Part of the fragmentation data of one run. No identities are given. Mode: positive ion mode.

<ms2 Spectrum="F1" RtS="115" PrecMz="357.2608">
<Mz>105.034 114.066 147.078 162.057 177.092 180.065 180.091 183.098 185.123 194.057 197.080 199.147 208.097 217.044 217.073 219.070 227.078 240.133 241.080 263.076 269.129 276.085 297.065 301.046 301.139 339.078 355.279 357.262</Mz>
<I>55.22 22.77 25.76 31.71 25.37 90.67 20.15 39.92 20.90 22.01 21.26 20.90 20.52 21.26 22.39 21.26 22.77 22.39 20.52 22.77 20.90 23.13 20.52 20.90 20.90 23.13 50.73 100.00</I>
</ms2>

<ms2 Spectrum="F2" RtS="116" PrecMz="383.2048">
<Mz>123.001 129.088 143.105 157.119 167.086 181.087 183.097 192.112 198.161 202.043 203.050 205.095 205.138 213.033 221.077 222.076 223.094 224.026 225.108 238.021 252.069 253.071 254.044 273.100 278.017 291.102 313.199 331.228</Mz>
<I>20.96 16.15 18.13 16.15 20.12 20.12 100.00 22.95 18.13 41.36 35.99 39.38 21.81 16.15 19.54 16.15 67.43 17.29 31.15 20.96 39.94 18.41 17.85 17.57 32.30 16.99 16.43 34.28</I>
</ms2>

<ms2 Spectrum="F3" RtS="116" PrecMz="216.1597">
<Mz>86.063 86.957 89.057 97.100 113.062 114.092 127.076 129.055 136.071 139.042 139.114 139.166 155.073 155.105 155.965 156.064 157.084 161.091 172.134 173.091 175.100 179.079 183.108 197.115 198.151 199.100 209.985 216.157</Mz>
<I>97.46 100.00 63.28 88.62 69.63 74.71 59.47 78.47 70.90 69.63 79.74 86.08 59.47 67.09 62.01 78.47 91.16 84.81 70.90 63.28 78.47 68.36 69.63 81.01 93.65 72.17 78.47 74.71</I>
</ms2>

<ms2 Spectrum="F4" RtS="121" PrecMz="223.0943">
<Mz>95.089 97.014 97.100 99.039 105.035 116.968 122.101 124.072 124.985 127.117 138.059 141.122 147.967 165.088 165.845 169.084 177.073 180.089 181.082 181.128 182.060 183.097 201.082 207.143 210.063 217.000 217.071 223.091</Mz>
<I>13.83 21.55 17.36 15.43 16.72 17.36 11.25 20.58 13.50 21.86 23.47 11.25 16.08 17.36 8.36 11.58 20.25 18.97 13.50 16.72 17.36 16.72 15.76 21.55 19.29 9.33 14.15 100.00</I>
</ms2>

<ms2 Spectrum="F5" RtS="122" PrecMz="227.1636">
<Mz>89.007 93.068 97.970 99.077 107.084 109.104 110.074 113.058 120.082 125.058 127.114 130.088 143.108 145.959 149.096 151.114 153.098 163.030 165.126 169.083 183.030 185.083 189.944 191.147 209.156 210.158 211.131 227.163</Mz>
<I>32.15 61.33 35.11 36.91 41.67 64.31 39.28 37.50 33.94 32.15 41.06 35.72 33.33 35.11 36.30 45.83 70.85 37.50 33.94 39.89 32.74 32.15 36.91 36.30 66.06 32.15 32.15 100.00</I>
</ms2>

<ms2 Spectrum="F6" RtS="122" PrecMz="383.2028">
<Mz>162.080 163.114 180.062 183.101 184.110 202.046 202.104 202.141 204.161 205.059 206.077 210.023 213.108 219.099 220.119 223.095 225.079 225.105 234.060 247.102 252.074 254.154 270.043 274.785 331.214 346.048 365.147 381.203</Mz>
<I>22.51 23.62 27.69 100.00 21.40 40.21 28.42 22.51 22.14 24.72 19.56 20.67 22.51 22.88 25.10 91.50 22.88 26.56 32.47 24.35 80.81 26.56 22.88 26.56 32.10 21.40 20.67 20.67</I>
</ms2>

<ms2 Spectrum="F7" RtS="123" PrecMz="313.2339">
<Mz>98.064 99.042 99.120 111.073 138.055 140.056 149.061 151.034 154.089 156.077 157.089 169.037 175.153 180.088 181.120 190.090 211.102 211.131 213.117 229.029 232.098 261.156 266.186 267.121 276.167 277.196 311.229 313.236</Mz>
<I>8.33 10.58 11.22 10.42 9.78 9.78 9.14 8.97 10.10 9.14 16.50 10.74 12.02 100.00 10.42 8.01 9.14 9.30 11.38 8.01 12.98 8.33 25.49 9.61 9.45 8.33 10.10 64.89</I>
</ms2>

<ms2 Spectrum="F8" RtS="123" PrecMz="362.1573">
<Mz>107.037 135.080 152.975 181.052 183.098 184.110 185.082 190.136 197.076 199.059 200.057 202.046 202.152 205.083 209.076 216.032 221.081 225.021 251.103 261.140 263.094 271.096 274.123 276.078 319.055 335.122 339.207 360.232</Mz>
<I>11.29 10.70 13.82 17.31 100.00 11.29 11.29 10.70 10.70 41.43 12.26 30.93 10.70 11.87 15.37 11.68 11.09 10.50 11.09 10.31 14.98 16.35 11.09 14.39 10.50 11.48 11.48 12.06</I>
</ms2>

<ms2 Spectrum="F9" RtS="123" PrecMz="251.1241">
<Mz>91.054 97.100 101.059 107.089 123.079 123.114 126.951 136.076 143.110 156.132 169.107 172.101 176.114 180.065 180.094 186.093 189.086 189.164 191.146 193.080 212.042 216.114 224.062 231.194 232.048 233.150 235.092 248.088</Mz>
<I>78.09 100.00 79.47 76.70 67.13 68.51 65.74 98.62 67.13 72.61 94.52 90.43 69.90 72.61 83.56 65.74 67.13 95.91 90.43 78.09 67.13 73.99 69.90 78.09 82.18 69.90 86.33 65.74</I>
</ms2>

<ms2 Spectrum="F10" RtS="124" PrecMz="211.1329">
<Mz>85.102 93.074 95.051 98.996 105.031 107.089 119.082 121.069 125.067 133.106 135.133 137.098 143.110 149.024 152.077 154.091 155.068 158.065 169.086 169.122 170.101 175.152 180.094 181.048 192.099 199.057 209.079 211.129</Mz>
<I>37.63 40.58 34.71 33.51 51.17 43.51 32.92 30.58 35.29 40.00 32.34 33.51 31.75 31.75 35.88 32.34 37.63 35.88 37.05 44.12 38.22 61.17 36.46 35.29 36.46 36.46 31.17 100.00</I>
</ms2>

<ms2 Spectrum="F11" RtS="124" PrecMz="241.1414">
<Mz>85.101 95.093 99.118 106.068 113.962 121.104 130.052 137.096 156.137 163.108 168.105 177.068 180.064 181.065 181.124 183.101 184.075 186.114 196.929 197.135 199.052 202.063 205.099 207.097 219.011 222.096 224.098 241.143</Mz>
<I>31.74 40.38 25.00 39.89 27.39 33.18 30.30 27.88 25.95 28.86 28.86 30.30 33.18 49.05 32.20 41.36 25.95 32.69 32.20 30.30 31.25 32.20 27.88 27.88 27.39 43.26 32.20 100.00</I>
</ms2>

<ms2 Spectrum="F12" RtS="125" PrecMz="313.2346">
<Mz>99.079 114.064 125.094 127.074 151.037 155.110 158.976 169.050 180.087 180.142 181.089 184.102 204.108 209.123 211.183 220.080 223.126 225.152 232.092 255.117 255.161 259.028 270.302 276.171 277.077 277.176 311.262 313.233</Mz>
<I>15.65 12.26 17.54 14.59 12.05 15.22 14.16 11.63 75.05 13.75 21.14 11.63 12.68 13.53 11.21 13.32 15.65 11.84 12.89 12.89 11.63 13.75 11.21 15.43 11.63 11.84 12.89 100.00</I>
</ms2>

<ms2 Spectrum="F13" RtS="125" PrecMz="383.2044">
<Mz>114.094 139.077 141.058 151.078 172.096 183.098 184.102 191.144 192.032 195.108 197.004 197.065 202.048 203.043 212.123 221.080 221.114 223.095 225.087 225.112 234.060 252.071 253.070 273.025 298.764 331.207 337.116 381.125</Mz>
<I>27.25 26.42 32.52 26.42 26.03 74.41 30.88 26.83 23.57 22.77 26.42 40.23 47.14 27.64 27.25 27.25 28.05 100.00 28.86 25.61 27.25 50.83 23.57 23.17 23.99 24.39 24.79 25.20</I>
</ms2>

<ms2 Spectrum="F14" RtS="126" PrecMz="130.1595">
<Mz>83.088 100.034 101.057 111.079 113.093 118.049 127.049 130.161</Mz>
<I>11.63 14.10 10.74 10.06 9.84 16.33 10.29 100.00</I>
</ms2>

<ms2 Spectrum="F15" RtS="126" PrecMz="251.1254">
<Mz>103.040 105.032 116.062 137.089 145.050 145.100 155.031 157.000 165.075 174.052 175.129 180.081 182.973 187.032 189.126 193.092 193.128 206.166 206.986 209.073 211.032 221.040 221.084 233.124 234.200 235.138 236.029 251.125</Mz>
<I>18.49 22.27 25.00 19.52 19.18 20.89 21.57 18.15 25.00 15.41 15.41 15.76 16.44 18.49 18.49 21.92 21.92 21.57 18.84 15.06 19.86 17.47 21.57 16.78 20.20 16.44 18.84 100.00</I>
</ms2>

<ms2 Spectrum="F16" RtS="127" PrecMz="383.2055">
<Mz>120.076 143.110 162.039 181.072 183.099 183.135 184.075 202.050 202.143 205.134 206.123 207.096 209.076 213.082 217.071 221.120 223.094 223.129 225.107 226.114 253.071 263.033 264.072 276.019 295.207 305.092 326.207 358.228</Mz>
<I>16.03 18.51 17.41 19.06 80.37 19.89 19.34 28.74 19.34 24.87 20.17 16.85 14.92 16.30 19.62 18.51 19.89 31.23 100.00 14.37 16.85 17.13 17.13 16.85 17.96 16.30 19.62 16.30</I>
</ms2>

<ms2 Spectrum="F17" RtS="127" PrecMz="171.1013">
<Mz>79.054 85.068 90.021 93.072 102.023 105.032 106.038 106.073 108.091 111.044 113.986 123.079 125.097 126.099 129.979 135.113 136.087 139.030 151.066 153.059 153.091 153.106 155.013 155.074 155.105 159.067 162.054 171.102</Mz>
<I>13.17 19.86 12.27 13.17 16.08 22.09 13.61 11.61 17.86 14.73 12.05 12.72 12.27 12.95 11.83 12.05 12.50 12.27 13.39 12.27 21.88 13.61 17.64 14.73 25.00 17.19 28.34 100.00</I>
</ms2>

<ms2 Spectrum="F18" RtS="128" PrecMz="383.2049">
<Mz>128.076 149.135 157.055 180.065 181.088 183.068 183.099 191.163 197.077 202.047 203.051 203.138 209.075 209.122 211.046 216.015 217.015 223.093 224.097 225.111 252.074 301.064 301.153 317.055 324.075 362.118 363.170 381.191</Mz>
<I>25.88 23.05 28.00 24.82 19.51 20.21 100.00 19.51 25.17 32.28 20.92 19.86 20.92 20.21 19.15 19.51 19.51 86.87 30.15 70.56 21.98 19.86 22.34 22.69 25.54 20.92 22.69 21.28</I>
</ms2>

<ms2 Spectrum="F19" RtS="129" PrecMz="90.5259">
<Mz>79.013 79.526 88.024</Mz>
<I>32.64 40.28 100.00</I>
</ms2>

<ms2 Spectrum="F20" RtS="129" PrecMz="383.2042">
<Mz>137.096 140.066 163.109 172.104 179.106 180.063 181.089 183.097 195.061 197.079 198.987 202.048 207.097 209.116 211.134 213.100 216.164 221.073 223.093 224.032 225.108 234.036 239.126 252.060 254.067 260.003 268.064 343.085</Mz>
<I>19.85 22.47 21.35 25.46 23.97 56.20 31.08 57.67 25.85 25.10 22.85 43.46 26.59 20.59 23.60 23.22 25.46 28.83 100.00 22.09 48.68 23.22 24.72 21.73 19.85 31.08 20.97 30.35</I>
</ms2>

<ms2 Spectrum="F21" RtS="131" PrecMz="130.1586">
<Mz>83.050 84.088 88.023 109.042 111.078 112.062 130.158</Mz>
<I>11.53 13.12 3.38 9.34 10.14 8.95 100.00</I>
</ms2>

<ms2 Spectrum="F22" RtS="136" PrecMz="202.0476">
<Mz>85.031 87.056 93.071 95.087 103.044 105.033 109.104 113.104 115.073 117.095 121.099 122.099 128.109 137.096 141.093 143.103 149.098 155.120 158.115 159.971 165.090 169.027 169.122 181.061 185.153 189.093 191.083 202.048</Mz>
<I>11.07 9.39 8.24 8.24 8.62 12.48 8.75 8.11 7.46 8.88 7.85 7.59 9.39 16.74 15.32 12.23 9.14 7.34 7.46 8.37 13.26 9.01 7.21 7.72 8.62 9.01 11.33 100.00</I>
</ms2>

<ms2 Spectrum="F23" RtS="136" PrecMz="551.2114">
<Mz>129.067 137.100 165.085 169.130 180.068 192.107 202.042 205.989 210.043 210.161 215.997 216.044 225.108 227.072 233.033 236.028 265.138 281.145 283.149 284.159 287.103 288.107 302.179 363.174 369.115 370.125 383.109 389.139</Mz>
<I>15.12 15.37 13.71 13.95 17.72 13.48 14.89 13.95 13.24 13.48 14.66 15.60 13.95 13.71 14.89 21.28 15.60 19.62 21.98 25.29 100.00 23.65 13.95 15.60 24.58 22.46 14.89 16.08</I>
</ms2>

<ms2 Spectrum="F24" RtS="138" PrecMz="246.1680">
<Mz>85.027 85.066 95.054 99.043 108.074 115.113 123.079 125.094 148.076 151.071 157.102 169.128 172.097 181.077 186.114 187.109 189.088 202.143 205.086 206.071 207.060 210.150 211.099 211.126 213.120 216.061 227.117 227.162</Mz>
<I>39.01 35.23 42.14 33.97 32.07 36.48 31.45 32.07 39.63 33.35 39.63 32.07 100.00 41.51 33.97 74.21 37.76 34.60 39.63 50.32 40.89 38.38 39.01 54.73 37.76 37.76 35.23 33.97</I>
</ms2>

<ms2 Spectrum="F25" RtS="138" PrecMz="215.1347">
<Mz>93.072 95.085 103.046 109.104 114.062 124.075 126.103 135.080 137.112 139.114 153.089 154.121 155.070 155.105 161.097 163.086 170.155 172.132 180.070 181.084 181.123 196.067 198.147 199.114 199.150 202.064 204.053 213.021</Mz>
<I>54.64 64.94 69.09 53.61 62.89 64.94 62.89 52.59 53.61 61.87 64.94 59.81 84.52 100.00 52.59 77.34 53.61 74.22 62.89 66.99 64.94 72.17 95.90 55.66 66.99 57.71 60.84 55.66</I>
</ms2>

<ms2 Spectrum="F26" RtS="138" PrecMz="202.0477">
<Mz>81.035 91.055 97.100 105.036 109.064 119.063 123.118 125.097 133.085 141.091 143.105 148.054 148.083 156.141 158.117 162.067 167.067 167.109 169.003 175.082 177.979 179.020 183.102 183.132 185.018 185.128 190.071 202.048</Mz>
<I>10.20 9.66 11.66 12.21 10.02 12.93 9.47 13.84 11.11 9.29 17.48 11.11 10.75 26.95 10.75 12.21 15.11 10.20 9.84 12.38 11.11 10.75 16.03 12.38 10.02 11.11 12.21 100.00</I>
</ms2>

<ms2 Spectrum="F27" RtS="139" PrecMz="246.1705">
<Mz>85.040 107.074 128.107 130.049 137.103 139.107 142.122 147.121 149.025 150.092 151.069 172.094 176.128 179.034 183.065 183.103 187.097 193.155 209.118 211.125 211.174 216.085 228.130 228.158 229.068 229.165 230.080 246.168</Mz>
<I>22.35 30.59 21.57 24.32 29.81 20.40 22.74 25.10 20.40 21.18 23.13 21.57 25.10 19.60 20.40 46.26 27.05 23.13 21.18 40.80 24.71 23.13 23.54 29.42 21.57 21.96 23.13 100.00</I>
</ms2>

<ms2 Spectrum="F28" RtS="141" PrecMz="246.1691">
<Mz>105.029 107.066 109.099 111.079 112.045 116.045 123.041 130.050 144.101 147.078 151.076 151.110 167.078 186.087 186.115 187.095 188.031 193.161 199.027 201.048 205.128 209.113 214.146 217.076 219.038 227.159 228.158 246.173</Mz>
<I>19.27 19.60 16.61 18.93 19.60 22.60 16.61 29.57 18.27 24.26 22.25 17.27 19.93 18.27 18.93 21.26 21.59 22.60 20.94 23.93 21.26 24.26 23.58 20.59 19.60 16.94 34.23 100.00</I>
</ms2>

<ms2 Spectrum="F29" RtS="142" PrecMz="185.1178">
<Mz>97.027 97.065 97.102 98.968 109.026 111.043 121.097 123.048 123.081 125.058 125.987 128.044 131.088 134.066 139.117 146.055 149.099 151.079 153.053 155.068 156.060 157.139 161.081 166.053 166.094 167.107 169.084 170.058</Mz>
<I>39.61 42.87 77.95 35.07 35.07 44.17 41.56 40.91 46.78 36.37 40.91 43.52 33.78 54.56 40.91 35.07 40.26 46.13 96.74 37.67 33.78 51.30 35.07 100.00 64.96 50.65 40.26 94.78</I>
</ms2>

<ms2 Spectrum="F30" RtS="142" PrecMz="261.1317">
<Mz>102.055 105.034 109.104 120.082 123.079 149.093 155.006 157.142 160.056 167.100 182.122 185.146 198.108 198.150 201.136 214.073 214.146 216.022 221.087 225.143 227.138 232.087 234.019 242.109 242.175 243.035 245.094 261.131</Mz>
<I>10.00 15.34 11.04 10.69 12.24 9.66 10.35 10.69 18.97 11.21 9.31 10.86 12.24 17.93 13.28 10.86 11.55 10.86 14.48 15.52 15.52 12.93 11.21 9.48 11.55 11.38 9.83 100.00</I>
</ms2>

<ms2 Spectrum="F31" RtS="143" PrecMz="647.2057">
<Mz>167.109 203.018 211.154 217.077 218.132 248.095 254.035 259.095 267.037 270.073 280.143 284.123 285.170 287.046 287.100 288.103 291.080 301.146 303.068 337.171 383.129 383.184 384.030 385.159 394.196 467.193 471.120 545.168</Mz>
<I>7.50 8.67 7.50 8.09 6.80 7.03 6.68 8.44 8.67 6.80 6.57 7.62 6.92 10.31 100.00 14.77 6.45 10.90 6.57 7.86 7.86 6.57 6.80 7.27 7.62 7.74 6.57 6.45</I>
</ms2>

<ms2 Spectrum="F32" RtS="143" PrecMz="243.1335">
<Mz>85.028 85.043 101.064 105.070 109.102 130.050 143.108 147.119 149.096 153.086 153.160 155.070 165.091 169.086 178.086 179.084 181.051 182.117 183.099 184.137 185.079 189.128 202.047 203.050 207.140 211.076 222.090 225.126</Mz>
<I>32.52 33.98 46.31 34.99 31.03 57.13 36.94 35.96 52.69 34.47 36.45 58.64 34.47 65.04 50.73 32.52 44.82 32.03 100.00 30.54 61.08 33.50 47.29 37.43 50.73 33.01 31.03 71.92</I>
</ms2>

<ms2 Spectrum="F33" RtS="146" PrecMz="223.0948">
<Mz>85.029 105.038 106.050 113.110 119.089 120.017 121.073 123.123 132.052 135.080 143.115 146.058 147.076 148.080 148.114 161.133 162.088 163.114 179.108 180.087 182.071 205.148 206.100 207.083 207.132 210.103 213.065 223.096</Mz>
<I>10.75 14.28 17.31 9.58 9.58 14.62 12.10 9.58 11.77 9.75 11.43 10.75 9.92 9.24 12.27 9.92 9.58 11.09 13.61 9.75 12.27 10.08 11.93 13.78 9.75 12.10 12.61 100.00</I>
</ms2>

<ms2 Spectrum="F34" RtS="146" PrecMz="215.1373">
<Mz>85.040 95.087 97.072 98.058 100.075 102.059 105.031 107.086 109.062 113.098 135.101 139.111 144.081 151.042 153.123 154.120 155.106 155.126 157.092 166.108 169.122 172.106 172.131 184.142 185.080 198.152 199.093 215.140</Mz>
<I>24.54 25.27 22.34 35.16 24.54 31.49 22.34 23.44 28.56 23.07 25.27 32.96 34.06 22.71 32.96 72.51 51.66 25.63 23.80 26.37 25.27 22.34 39.55 24.17 25.63 31.49 22.34 100.00</I>
</ms2>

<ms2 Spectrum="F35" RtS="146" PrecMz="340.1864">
<Mz>91.052 100.075 114.072 126.101 140.084 149.025 159.112 160.111 160.147 169.081 169.107 171.103 174.047 180.065 182.066 183.101 196.076 223.106 225.118 235.110 251.141 253.120 291.078 295.166 296.213 322.184 323.220 340.186</Mz>
<I>9.28 7.78 8.05 7.91 9.41 10.23 11.32 9.96 8.73 8.46 9.82 8.73 8.18 18.42 8.05 20.19 8.46 12.41 12.01 8.18 8.18 8.18 10.10 14.18 10.50 16.10 7.91 100.00</I>
</ms2>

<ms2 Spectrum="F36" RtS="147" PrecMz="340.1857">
<Mz>91.054 105.034 107.039 126.105 147.079 155.184 159.118 170.091 171.116 180.067 181.066 181.136 193.081 194.140 205.109 222.178 223.110 249.150 250.105 251.071 251.134 252.099 261.166 266.163 326.010 330.657 338.169 340.187</Mz>
<I>8.72 11.86 7.56 7.56 7.79 7.67 8.61 8.49 7.90 17.55 10.82 8.03 8.95 9.30 7.67 7.44 20.12 8.37 9.88 8.03 8.37 7.44 7.79 9.53 7.56 7.90 9.19 100.00</I>
</ms2>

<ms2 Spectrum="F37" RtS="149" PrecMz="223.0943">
<Mz>88.049 91.054 93.070 95.048 105.039 116.075 119.084 136.117 140.035 141.067 163.077 167.071 179.108 179.143 180.057 182.122 192.096 200.023 204.152 205.088 205.121 206.094 206.123 207.065 207.102 209.044 210.995 223.096</Mz>
<I>10.00 9.66 10.00 9.14 11.38 8.80 19.14 15.52 9.14 10.86 17.42 9.48 8.97 9.83 12.07 10.00 8.97 11.21 9.66 9.48 9.48 9.14 13.62 9.14 12.07 9.48 11.38 100.00</I>
</ms2>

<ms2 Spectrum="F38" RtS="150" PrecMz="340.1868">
<Mz>97.029 101.061 105.033 114.065 127.045 132.052 165.048 168.104 180.066 181.078 195.103 210.115 218.079 223.105 224.062 226.111 238.089 244.105 248.153 266.159 279.173 295.122 296.196 297.201 312.199 314.046 338.176 340.187</Mz>
<I>9.42 7.20 10.94 15.81 6.38 9.12 7.29 6.89 16.21 6.48 6.79 6.79 8.21 12.05 7.40 6.38 6.99 13.27 6.79 8.31 8.41 6.48 18.14 10.64 6.28 6.38 12.56 100.00</I>
</ms2>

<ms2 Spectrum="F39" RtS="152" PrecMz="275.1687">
<Mz>85.041 97.067 111.083 116.031 121.104 130.050 135.090 137.061 142.047 157.144 160.063 164.037 171.119 172.132 180.073 181.128 212.123 215.136 216.145 217.153 239.022 242.056 242.127 248.182 257.153 259.172 273.193 275.172</Mz>
<I>29.35 42.75 36.60 28.27 27.91 26.81 28.61 27.91 67.38 26.44 65.58 32.96 23.91 32.25 25.37 27.91 23.19 80.81 24.63 25.00 23.55 23.19 34.42 25.73 74.66 24.63 25.00 100.00</I>
</ms2>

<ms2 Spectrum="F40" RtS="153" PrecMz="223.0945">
<Mz>92.056 105.029 108.089 133.061 136.073 136.113 137.062 138.091 139.112 146.065 149.018 149.040 149.096 152.047 161.065 163.081 163.119 165.067 175.042 179.103 189.094 190.081 192.074 202.044 202.194 207.140 211.050 223.095</Mz>
<I>6.49 5.97 6.81 6.91 6.49 12.04 5.86 6.18 6.28 7.64 5.76 5.97 6.60 6.60 9.32 7.96 6.70 5.97 6.28 5.97 6.49 9.22 5.97 6.28 9.74 16.13 7.12 100.00</I>
</ms2>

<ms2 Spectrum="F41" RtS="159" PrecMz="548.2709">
<Mz>114.066 130.052 135.078 139.048 158.117 161.066 167.076 171.010 199.108 203.138 220.107 259.073 265.121 266.151 267.176 270.073 281.136 283.153 284.161 285.165 286.169 287.101 287.170 288.103 412.101 414.210 416.153 501.285</Mz>
<I>32.98 5.82 2.44 2.74 2.44 2.54 2.41 2.31 2.54 5.45 3.61 2.94 6.92 4.42 3.11 4.92 2.94 17.93 100.00 14.01 3.55 64.60 2.64 6.15 2.41 2.41 2.44 2.58</I>
</ms2>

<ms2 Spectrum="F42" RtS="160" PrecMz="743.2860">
<Mz>101.073 129.066 130.050 131.055 205.094 219.112 247.109 248.092 249.120 250.134 265.119 266.123 267.127 284.156 501.161</Mz>
<I>2.70 5.08 20.32 3.00 2.65 2.37 4.43 4.10 2.19 2.03 100.00 11.97 3.89 2.31 2.03</I>
</ms2>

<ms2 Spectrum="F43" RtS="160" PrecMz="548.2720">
<Mz>114.065 123.088 130.048 130.088 185.079 201.122 203.139 208.123 223.132 225.113 225.157 265.119 266.123 266.150 267.168 268.159 273.089 281.145 283.151 284.162 285.164 287.100 287.152 288.103 326.180 369.120 489.216 527.119</Mz>
<I>28.93 3.85 4.43 3.58 5.02 4.57 7.26 3.18 5.42 4.12 3.63 9.45 3.67 7.98 4.79 3.81 3.45 4.97 11.38 100.00 14.61 42.92 3.27 8.56 5.51 3.90 3.76 3.18</I>
</ms2>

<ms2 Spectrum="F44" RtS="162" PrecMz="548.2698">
<Mz>112.077 114.066 141.096 167.081 170.059 183.100 184.097 185.085 197.082 203.072 203.139 209.086 223.078 231.104 265.119 267.131 267.159 275.016 275.121 280.319 283.151 284.160 285.162 287.101 302.210 325.165 351.129 369.114</Mz>
<I>8.61 18.95 8.49 10.33 13.90 8.86 8.86 9.10 11.93 8.36 11.56 9.59 10.33 12.79 20.54 8.61 9.47 9.47 8.36 8.86 10.33 100.00 20.18 18.70 8.98 14.27 10.21 10.21</I>
</ms2>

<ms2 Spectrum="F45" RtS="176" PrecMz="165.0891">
<Mz>97.062 103.013 105.073 107.082 108.080 110.105 111.044 115.041 115.111 119.086 120.080 121.029 121.064 121.108 123.041 123.082 124.087 125.056 131.083 132.057 137.091 142.979 145.055 147.079 149.062 149.096 154.067 165.088</Mz>
<I>15.83 18.18 17.88 15.83 11.73 17.00 17.59 16.71 17.00 19.65 13.78 10.85 17.00 19.07 12.02 26.39 20.24 10.56 14.37 15.25 14.95 21.12 19.65 14.66 12.32 11.73 25.51 100.00</I>
</ms2>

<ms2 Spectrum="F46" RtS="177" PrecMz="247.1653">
<Mz>85.038 109.103 123.083 123.120 130.069 131.056 131.082 142.120 147.077 148.078 149.095 151.071 157.100 168.144 169.086 169.120 172.098 186.149 187.109 187.152 200.167 211.093 211.130 212.126 213.055 229.129 231.113 247.166</Mz>
<I>21.62 18.92 29.20 21.62 19.19 24.06 20.28 19.19 55.13 29.47 22.44 18.65 25.42 18.38 23.24 27.56 20.28 37.84 25.95 24.60 18.92 28.10 34.59 20.81 22.97 44.60 28.37 100.00</I>
</ms2>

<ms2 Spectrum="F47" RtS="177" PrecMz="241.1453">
<Mz>97.066 101.059 105.035 107.087 109.100 123.082 125.058 125.096 133.099 135.125 143.107 149.093 153.095 155.106 157.127 165.090 167.099 181.056 199.161 205.122 207.095 207.142 208.068 222.157 223.094 223.136 225.143 241.146</Mz>
<I>31.25 56.69 35.42 58.74 41.67 54.98 30.83 70.41 46.24 32.08 57.91 39.99 39.58 56.25 33.33 39.16 32.50 41.67 30.83 47.92 49.58 66.65 30.42 37.50 32.91 36.25 36.25 100.00</I>
</ms2>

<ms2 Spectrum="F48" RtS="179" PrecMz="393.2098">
<Mz>114.065 126.103 137.095 138.093 142.063 149.019 159.082 166.124 167.070 174.107 189.090 197.152 209.082 219.040 219.102 225.111 241.074 245.125 254.162 270.112 293.001 306.152 343.125 375.155 377.321 391.193 391.247 393.211</Mz>
<I>5.50 3.96 3.85 3.58 4.13 6.38 3.80 3.74 4.84 3.58 4.62 3.80 4.68 3.96 5.67 3.80 3.85 3.58 3.69 4.35 4.07 3.74 6.38 5.34 4.07 7.15 4.62 100.00</I>
</ms2>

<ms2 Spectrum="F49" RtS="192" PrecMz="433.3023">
<Mz>94.074 95.084 113.098 130.120 139.112 140.114 143.106 155.111 156.139 157.123 158.127 167.070 169.123 172.137 181.050 197.130 199.146 217.155 218.156 233.080 253.146 255.065 255.158 263.089 309.136 414.198 417.152 417.221</Mz>
<I>7.01 5.89 7.76 4.10 18.25 3.88 4.17 3.63 4.06 35.84 7.18 5.39 3.70 3.88 6.79 6.32 5.42 100.00 13.29 8.01 7.58 5.64 4.02 4.31 4.96 3.45 7.26 3.59</I>
</ms2>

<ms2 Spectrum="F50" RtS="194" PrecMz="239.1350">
<Mz>97.029 101.061 109.098 113.024 119.084 123.080 125.095 131.092 134.098 135.076 143.101 150.088 151.076 153.092 169.086 177.129 179.107 193.130 193.164 195.138 203.128 205.082 217.081 221.114 221.156 223.094 226.102 239.135</Mz>
<I>10.99 12.90 11.79 11.15 9.88 25.00 20.39 11.63 17.36 9.71 11.15 15.60 10.67 9.88 10.99 10.19 20.07 12.26 9.88 10.51 10.51 17.99 10.51 24.68 28.03 13.54 13.22 100.00</I>
</ms2>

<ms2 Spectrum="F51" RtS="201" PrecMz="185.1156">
<Mz>91.054 95.085 99.044 107.049 107.087 111.086 120.091 121.106 123.079 124.120 125.095 127.071 129.054 139.077 139.913 143.086 149.096 157.094 157.142 166.122 167.107 170.065 173.067 174.057 182.079 183.103 183.137 185.116</Mz>
<I>10.87 16.13 13.22 10.51 11.96 12.87 11.05 9.60 14.49 9.60 10.33 10.51 11.60 11.05 12.14 9.06 9.78 10.33 9.60 9.06 20.47 9.60 9.96 10.33 16.13 10.14 9.42 100.00</I>
</ms2>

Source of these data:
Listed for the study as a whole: Homo sapiens, environmental samples
Acquired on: maXis
Preparation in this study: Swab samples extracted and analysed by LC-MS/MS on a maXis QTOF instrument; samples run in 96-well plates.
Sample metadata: material: house floor surface
Study: Amazon skin and environmental samples
MassIVE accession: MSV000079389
